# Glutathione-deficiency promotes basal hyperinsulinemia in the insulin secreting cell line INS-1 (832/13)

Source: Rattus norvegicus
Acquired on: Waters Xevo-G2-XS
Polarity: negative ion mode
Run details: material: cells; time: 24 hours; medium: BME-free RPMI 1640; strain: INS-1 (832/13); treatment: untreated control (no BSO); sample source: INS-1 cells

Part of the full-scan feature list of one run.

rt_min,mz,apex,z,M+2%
0.08,257.964,9.5e3,-,-
0.11,266.080,6.5e3,-,-
0.12,237.093,1.3e4,-,-
0.16,278.941,9.4e3,-,-
0.21,305.083,9.7e3,1,-
0.22,257.964,8.4e3,-,-
0.30,282.254,8.4e3,-,-
0.32,323.222,9.2e3,-,-
0.33,257.964,8.3e3,-,-
0.35,141.021,7.8e4,1,-
0.35,398.937,5.9e4,1,4
0.35,387.156,1.2e4,1,-
0.35,114.010,9.3e3,-,-
0.35,140.025,8.0e3,-,-
0.35,167.037,7.0e3,-,-
0.36,90.010,5.0e4,1,-
0.36,116.025,4.5e4,-,-
0.36,144.020,9.5e3,-,-
0.36,278.941,8.7e3,-,-
0.36,148.952,5.7e3,-,-
0.36,258.961,5.7e3,-,-
0.37,231.035,2.5e4,-,-
0.37,132.020,9.8e3,-,-
0.37,489.277,1.0e4,1,-
0.37,341.184,6.6e3,1,-
0.38,203.004,1.9e4,1,-
0.38,217.019,7.5e3,-,-
0.38,93.009,5.1e4,-,-
0.38,347.314,3.7e4,-,-
0.38,369.326,1.8e4,-,-
0.38,168.989,6.5e3,-,-
0.38,105.920,5.9e3,-,-
0.38,145.051,5.7e3,-,-
0.39,324.973,2.5e4,-,-
0.39,377.274,6.5e3,-,-
0.39,226.018,5.3e4,-,-
0.39,421.436,2.8e4,-,-
0.39,377.071,2.7e4,-,-
0.39,349.239,2.3e4,1,-
0.39,227.004,1.9e4,-,-
